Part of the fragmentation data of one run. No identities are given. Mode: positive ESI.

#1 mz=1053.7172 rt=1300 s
328.1859 0.24
334.2344 0.05
351.2576 0.32
369.2745 0.23
370.2938 0.07
371.3242 0.08
413.2826 0.05
441.2821 0.05
459.2755 0.09
482.3566 0.11
595.4480 0.06
696.4505 0.06
710.4751 0.06
1053.7197 1.00

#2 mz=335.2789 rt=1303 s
96.0835 0.28
105.0699 1.00
144.0677 0.38
145.0536 0.38
151.0887 0.36
252.0983 0.38
266.0972 0.33
292.0001 0.28
292.1656 0.40
293.1262 0.47
299.1404 0.26
308.8980 0.28
315.1842 0.27
333.2006 0.78

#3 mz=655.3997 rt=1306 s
292.1319 0.30
295.2152 0.35
302.1558 0.25
313.2742 0.45
331.2907 1.00
332.2914 0.39
345.2295 0.26
353.1649 0.26
357.2696 0.24
429.2774 0.23
440.0977 0.25
467.3648 0.32
468.3529 0.23
537.5123 0.25

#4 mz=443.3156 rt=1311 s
141.1125 0.35
285.1260 0.40
286.9632 0.30
291.1451 0.33
308.2789 0.50
310.3078 0.31
335.2325 0.38
353.2444 1.00
354.2300 0.47
371.2523 0.35
410.2407 0.63
427.2284 0.31
440.3950 0.37
441.3456 0.30

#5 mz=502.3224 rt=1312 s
93.0678 0.06
111.0053 0.05
270.0442 0.06
289.0713 0.05
295.2301 0.07
323.1504 0.05
327.1649 0.11
341.2700 0.08
435.9281 0.05
455.8281 0.05
460.1150 0.07
482.4462 0.05
500.3874 0.07
502.3250 1.00

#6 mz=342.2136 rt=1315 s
97.0635 0.18
99.0799 0.15
121.0787 0.22
129.0674 0.26
162.9866 0.27
252.0932 0.19
268.1431 0.44
269.1397 0.16
273.1903 0.16
296.0630 0.17
296.2086 0.39
311.3195 0.15
323.1489 0.17
324.2076 1.00

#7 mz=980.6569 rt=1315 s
302.0995 0.44
324.0892 0.51
417.8358 0.47
443.1790 0.46
501.3036 0.94
502.3171 1.00
542.1632 0.47
549.1542 0.54
560.1044 0.49
572.3745 0.60
687.0440 0.47
718.4298 0.49
758.2421 0.45
877.4893 0.62

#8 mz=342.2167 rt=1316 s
110.0046 0.06
144.0816 0.13
169.0971 0.05
244.1499 0.06
255.2207 0.06
257.1391 0.06
268.1642 0.10
280.2610 0.05
289.1774 0.06
312.2492 0.06
324.2103 0.40
333.1786 0.07
340.3839 0.13
342.2188 1.00

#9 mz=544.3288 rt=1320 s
107.9957 0.10
292.0719 0.17
292.1786 0.10
328.1961 0.09
337.1838 0.13
346.1215 0.09
353.1099 0.10
362.1318 0.09
369.2602 0.11
370.2670 0.17
528.4328 0.09
542.1635 0.16
542.3683 0.14
544.3281 1.00

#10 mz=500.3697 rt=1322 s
101.0686 0.04
107.0830 0.05
129.0642 0.11
258.2433 0.23
324.2542 0.09
341.2820 0.21
351.2632 0.42
352.2703 0.07
369.2746 1.00
370.2786 0.23
465.3325 0.06

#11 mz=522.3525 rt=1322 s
270.0676 0.01
288.0832 0.01
330.1331 0.01
391.2581 0.01
392.2551 0.01
409.2643 0.11
410.2719 0.02
411.2622 0.01
520.1917 0.01
522.3515 1.00

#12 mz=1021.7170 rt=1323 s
409.2678 0.12
522.3497 1.00
523.3536 0.37
524.3580 0.05
1021.7122 0.05

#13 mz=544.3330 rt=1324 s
105.0613 0.11
285.2798 0.13
292.0573 0.16
310.0631 0.17
310.1446 0.11
324.3321 0.13
369.2707 0.57
370.2789 0.21
392.8554 0.11
393.2905 0.12
402.0975 0.11
432.2683 0.11
542.1869 0.26
544.3272 1.00

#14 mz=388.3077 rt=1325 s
97.0351 0.26
97.0964 0.29
100.0717 0.88
105.0618 0.37
128.0644 0.35
133.0791 0.29
277.3432 0.32
281.1173 0.26
325.3267 1.00
335.2688 0.33
342.2978 0.30
370.3057 0.85
386.1804 0.36
388.3089 0.65

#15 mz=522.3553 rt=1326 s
270.0671 0.02
271.0729 0.01
288.0858 0.06
289.0908 0.01
300.0913 0.01
315.2158 0.01
349.1776 0.01
391.2523 0.05
409.2622 0.11
410.2654 0.03
506.3140 0.01
519.4432 0.01
520.1863 0.03
522.3511 1.00

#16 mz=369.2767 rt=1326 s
324.3247 1.00
325.3283 0.23
326.3243 0.04

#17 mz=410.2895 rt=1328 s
105.0282 0.04
119.0814 0.05
121.0665 0.04
147.1240 0.05
184.1545 0.04
260.0385 0.06
305.2097 0.04
309.2538 0.05
310.2195 0.04
371.1491 0.08
373.3270 0.05
395.1873 0.04
408.3096 0.44
410.2856 1.00

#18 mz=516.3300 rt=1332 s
120.0899 0.45
176.0946 0.45
279.1121 0.42
306.9729 0.40
334.2569 0.41
335.2472 0.62
353.2578 1.00
404.1977 0.43
415.0439 0.39
434.2954 0.39
453.2881 0.40
480.3126 0.83
481.3135 0.58
514.4214 0.67

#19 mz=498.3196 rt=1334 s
100.0723 0.04
107.0833 0.05
258.2406 0.21
299.2598 0.19
306.2449 0.08
324.2559 0.10
334.2249 0.04
341.2780 0.21
351.2621 0.32
352.2573 0.05
369.2723 1.00
370.2778 0.24
465.3272 0.15

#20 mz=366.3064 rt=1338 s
105.0295 0.25
107.0848 0.26
110.0579 0.22
116.0739 0.61
276.2029 0.19
279.2204 0.18
280.2357 0.23
282.9396 0.23
315.2639 0.19
315.3424 0.18
320.3035 0.21
324.3284 1.00
327.2043 0.19
331.1775 0.23

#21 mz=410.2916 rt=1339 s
110.0559 0.15
117.0701 0.16
134.0625 0.15
281.1117 0.20
303.2413 0.15
324.3199 0.17
331.2616 0.16
338.1924 0.16
349.1332 0.18
350.1978 0.16
357.3152 0.17
367.1088 0.19
371.1703 0.30
408.3004 1.00

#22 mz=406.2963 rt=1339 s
92.0434 0.03
211.1404 0.02
251.0530 0.02
263.9137 0.03
265.0929 0.02
292.9554 0.03
320.1645 0.02
339.1650 0.03
345.1353 0.02
351.1759 0.03
354.3320 0.02
357.3119 0.02
404.2705 0.09
406.2909 1.00

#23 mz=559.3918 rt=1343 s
105.0684 0.63
117.0948 1.00
272.0487 0.63
310.0092 0.85
322.0670 0.61
338.0681 0.70
361.0253 0.67
384.1518 0.73
410.2173 0.64
431.1627 0.61
445.3105 0.64
477.2013 0.61
540.4167 0.87
557.4210 0.79

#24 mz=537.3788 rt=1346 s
134.0645 0.37
135.1280 0.44
215.1661 0.41
265.1495 0.45
277.1996 0.40
278.1147 0.34
281.2072 0.42
356.1241 0.36
422.2230 0.37
446.2106 0.34
456.3176 0.41
457.3489 0.39
458.3649 0.45
523.3730 1.00

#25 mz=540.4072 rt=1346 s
115.0681 0.23
117.0887 0.39
292.0693 0.39
349.2580 0.24
371.1628 0.28
384.2657 0.37
404.1790 0.22
412.2670 0.49
413.2620 0.21
426.1239 0.32
523.3919 1.00
538.2866 0.23
538.4901 0.26
540.4041 0.95

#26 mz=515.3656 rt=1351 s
92.0410 0.54
106.0570 1.00
130.0549 0.53
137.0367 0.58
256.1280 0.53
270.0325 0.59
330.2174 0.53
339.0028 0.47
359.0966 0.65
372.3474 0.48
390.1485 0.52
412.1454 0.72
430.2883 0.63
513.2402 0.66

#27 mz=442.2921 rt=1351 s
144.0486 0.06
275.1539 0.07
279.1930 0.12
283.2412 0.09
353.1408 0.07
379.0300 0.08
382.8596 0.08
390.2874 0.07
399.1090 0.08
423.2563 0.08
425.3069 0.11
426.3863 0.10
440.2592 0.08
442.2912 1.00

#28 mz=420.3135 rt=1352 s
103.0503 0.51
107.0468 0.22
111.0060 0.13
120.0802 1.00
295.1658 0.16
302.1012 0.48
338.1392 0.16
339.2660 0.16
354.2871 0.16
356.2908 0.24
365.3165 0.18
402.3069 0.42
404.3230 0.21
418.1807 0.15

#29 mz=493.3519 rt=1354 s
127.0349 0.65
130.0420 1.00
133.0739 0.60
273.1377 0.49
281.1429 0.55
311.1985 1.00
320.1808 0.52
335.1844 0.54
346.2254 0.54
372.0351 0.49
380.2368 0.74
408.3103 0.62
448.2329 0.49
459.2974 0.50

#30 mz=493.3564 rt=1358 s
95.0136 0.78
130.0406 0.63
135.0501 0.65
135.1171 0.84
297.0762 0.62
298.0818 0.71
350.1247 0.73
352.1767 1.00
371.2182 0.81
430.2944 0.78
443.2762 0.63
448.3447 0.76
475.4323 0.67
491.2908 0.98

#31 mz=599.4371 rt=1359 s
327.2647 0.08
337.2457 0.07
355.2583 1.00
356.2617 0.21
468.3405 0.14

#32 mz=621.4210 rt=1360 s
123.0513 0.01
124.0353 0.01
324.1615 0.01
349.2412 0.02
350.2349 0.01
377.2436 0.01
378.2321 0.01
395.2513 0.19
396.2567 0.05
508.3374 0.02
621.4180 1.00

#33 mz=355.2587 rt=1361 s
104.0445 0.57
114.0964 1.00
118.0867 0.37
121.9564 0.45
144.0802 0.73
265.0503 0.42
294.1068 0.72
298.1398 0.73
311.2277 0.72
321.2065 0.60
324.3271 0.67
338.2198 0.37
350.1245 0.58
353.1314 0.45

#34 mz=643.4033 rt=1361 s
181.1618 0.03
272.1097 0.04
278.1487 0.05
289.1460 0.05
355.2633 0.09
356.2483 0.03
369.0519 0.03
373.1871 0.02
441.2146 0.03
459.2117 0.04
460.2142 0.04
468.8578 0.02
641.4431 0.03
643.3987 1.00

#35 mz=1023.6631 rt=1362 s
306.1952 0.21
321.2156 0.39
328.1922 0.36
339.2146 0.22
360.1883 0.20
441.2626 0.23
459.2763 0.18
621.4250 0.34
643.3974 0.65
685.4440 0.33
1005.6721 1.00
1006.6542 0.48
1007.6489 0.20
1023.6760 0.75

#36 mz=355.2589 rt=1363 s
95.0881 0.77
101.0509 0.60
110.0557 0.83
130.0619 0.90
226.1031 0.90
270.0232 0.79
271.0736 0.62
285.2381 0.63
301.1581 0.81
301.2896 0.77
310.1151 0.62
322.2091 0.62
324.3400 1.00
339.3042 0.69

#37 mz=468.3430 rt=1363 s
105.0743 0.92
271.0722 0.50
278.0562 0.62
299.2537 0.50
314.8551 0.51
318.8907 0.49
327.1308 0.50
327.2859 1.00
346.1377 0.60
361.1660 0.57
375.3703 0.54
396.1149 0.58
439.1476 0.60
449.2809 0.57

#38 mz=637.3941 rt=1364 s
278.0838 0.04
286.1675 0.04
348.1084 0.05
365.2282 0.04
390.8752 0.04
422.1899 0.04
441.0299 0.04
518.2715 0.05
523.4743 0.06
581.8780 0.05
617.2797 0.04
634.4138 0.07
635.3911 0.11
637.3983 1.00

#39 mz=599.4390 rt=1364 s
327.2606 0.10
337.2486 0.11
355.2585 1.00
356.2600 0.26
468.3426 0.11

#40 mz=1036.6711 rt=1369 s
337.2260 0.26
351.2252 0.66
352.2346 0.27
355.2478 0.52
441.2800 0.28
464.3104 0.20
554.3493 0.20
581.3799 0.21
676.4703 0.18
685.4462 0.32
686.4363 0.19
700.4035 0.22
1023.6702 0.59
1036.6632 1.00

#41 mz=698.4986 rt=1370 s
105.0688 0.23
316.0971 0.18
341.2404 0.54
342.2250 0.15
357.2827 0.18
358.2670 0.95
381.1659 0.36
430.3003 0.13
454.3231 1.00
455.3158 0.17
567.4117 0.76
568.4250 0.19
695.4486 0.54
696.4528 0.54

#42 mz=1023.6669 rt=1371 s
328.1860 0.16
340.2233 0.10
357.2271 0.08
360.2029 0.09
436.2796 0.13
437.2894 0.12
441.2702 0.27
452.3069 0.16
554.3519 0.08
649.4302 0.08
685.4461 0.15
686.4467 0.10
1007.6331 0.13
1023.6659 1.00

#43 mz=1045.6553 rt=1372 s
289.1340 0.03
386.1700 0.03
400.1841 0.03
561.2388 0.03
564.7293 0.03
691.3712 0.03
742.4595 0.05
801.4418 0.05
932.5406 0.03
933.5778 0.03
985.6084 0.05
986.5665 0.03
1028.6084 0.03
1045.6482 1.00

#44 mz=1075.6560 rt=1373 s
337.1765 0.06
362.1801 0.06
388.2175 0.06
438.2885 0.07
472.4571 0.06
503.3018 0.07
655.4072 0.08
831.5208 0.11
839.4204 0.07
877.4937 0.10
944.5717 0.06
964.2972 0.06
1073.6653 0.10
1075.6553 1.00

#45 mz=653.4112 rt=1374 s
105.0690 1.00
106.0647 0.09
121.0628 0.14
131.0904 0.07
267.0636 0.06
283.1402 0.06
359.2127 0.06
407.1239 0.07
408.3196 0.07
409.4622 0.06
537.4857 0.17
538.5089 0.06
549.3113 0.07
650.4161 0.07

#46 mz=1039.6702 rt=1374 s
337.2189 0.55
355.2270 0.86
356.2219 0.31
441.2666 0.34
468.3046 0.67
680.4669 0.57
681.4576 0.27
685.4498 0.52
686.4580 0.25
908.5468 0.32
1021.6646 0.24
1023.6543 0.58
1024.6705 0.40
1039.6617 1.00

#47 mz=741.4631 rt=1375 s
103.0567 0.24
105.0700 0.74
106.0863 0.12
294.9515 0.13
327.2054 0.16
339.2700 0.20
350.2162 0.13
365.3163 0.28
373.2314 0.18
383.3296 1.00
384.3396 0.35
501.3749 0.12
551.4979 0.25
632.3223 0.13

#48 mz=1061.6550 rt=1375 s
136.0579 0.07
411.2961 0.06
505.3010 0.05
517.1883 0.08
643.3895 0.07
817.4730 0.09
834.3784 0.06
836.0640 0.06
905.5088 0.09
949.5355 0.06
983.7318 0.06
999.6227 0.18
1000.6029 0.08
1061.6455 1.00

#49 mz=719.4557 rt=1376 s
103.0472 0.15
105.0704 1.00
106.0752 0.15
295.7836 0.12
313.1266 0.12
327.2019 0.20
329.1823 0.15
349.7174 0.12
359.2735 0.16
373.2002 0.18
603.5408 0.15
607.3992 0.18
660.3832 0.15
705.4865 0.14

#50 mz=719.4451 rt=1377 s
105.0691 1.00
106.0779 0.10
133.0865 0.20
333.1978 0.12
358.2728 0.14
373.2253 0.15
381.2330 0.22
494.3161 0.15
539.4144 0.18
603.5397 0.13
604.5140 0.13
607.4097 0.13
705.4610 0.13
717.4756 0.27

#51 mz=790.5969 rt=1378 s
97.0919 0.06
291.2229 0.10
313.2556 0.06
465.3424 0.06
523.3636 0.08
542.3118 0.06
603.5076 0.07
605.5497 1.00
621.4030 0.08
677.3324 0.10
711.3856 0.06
773.5713 0.15
774.5564 0.14
785.2733 0.06

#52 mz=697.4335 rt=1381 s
105.0691 1.00
106.0694 0.24
133.0861 0.08
299.2521 0.08
309.1834 0.08
341.2357 0.10
358.2675 0.17
373.2194 0.11
374.3260 0.07
454.3353 0.12
567.3985 0.12
568.4078 0.06
659.4229 0.06
695.4177 0.07

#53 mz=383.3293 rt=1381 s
99.0858 0.42
107.0798 0.33
109.0983 0.33
112.0693 0.39
116.0629 0.45
147.1590 0.49
274.2346 0.42
301.1249 0.35
342.2078 0.42
350.2733 0.37
351.1868 0.36
365.3259 0.68
366.3247 0.89
381.2199 1.00

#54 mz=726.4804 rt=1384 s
95.0809 0.05
99.0766 0.05
109.0251 0.06
281.2554 0.05
309.1241 0.09
313.2595 0.06
365.3196 0.13
383.3287 1.00
384.3409 0.39
510.3460 0.05
515.2853 0.04
537.4910 0.81
538.4955 0.38
643.4108 0.06

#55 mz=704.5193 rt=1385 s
133.0851 0.25
313.1609 0.20
331.2099 0.35
419.1805 0.27
429.3183 0.18
494.2149 0.18
537.4736 0.31
557.7313 0.18
643.3968 1.00
644.3903 0.28
668.3103 0.18
687.4980 0.26
688.4673 0.19
702.6575 0.19

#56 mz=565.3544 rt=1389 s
105.0681 1.00
106.0795 0.05
133.0798 0.05
269.1517 0.08
313.1826 0.07
327.1770 0.04
373.2151 0.14
374.2107 0.04

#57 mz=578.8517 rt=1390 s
105.0748 0.51
108.0867 0.25
120.0990 0.25
131.0775 0.25
286.1286 0.24
287.1644 0.46
314.2134 0.29
331.3300 0.26
371.1556 0.81
479.3857 0.35
480.4341 0.38
501.3739 1.00
504.2529 0.25
562.1680 0.27

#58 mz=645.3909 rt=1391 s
105.0679 1.00
106.0707 0.31
130.0421 0.36
282.1393 0.21
297.1758 0.35
301.1396 0.26
324.2282 0.25
373.2104 0.22
395.1254 0.29
425.3373 0.36
456.2974 0.27
494.3692 0.19
642.3846 0.42
643.4096 0.65

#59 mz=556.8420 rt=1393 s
105.0725 1.00
106.0721 0.27
109.0546 0.15
289.0316 0.15
296.9634 0.14
306.9265 0.15
385.1595 0.15
400.1898 0.14
423.3261 0.16
428.2664 0.26
453.0164 0.14
478.3696 0.16
479.2198 0.15
555.2623 0.19

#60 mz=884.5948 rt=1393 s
315.6682 0.37
318.0120 0.42
330.8011 0.33
393.2864 0.32
394.3099 0.34
405.1358 0.37
408.2295 0.35
429.0558 0.37
478.2793 0.35
645.3366 1.00
646.3417 0.44
683.5101 0.31
731.4643 0.41
784.3682 0.32

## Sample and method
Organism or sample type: Bacillus
Mass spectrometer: micrOTOF-Q II
Method: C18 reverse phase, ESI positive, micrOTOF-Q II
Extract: ethyl acetate
Setting: marine, Antarctica
Medium: A1 liquid medium
Insecticidal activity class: C
Material: bacterial culture extract
Project: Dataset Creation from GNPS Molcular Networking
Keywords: Marine, Bacteria
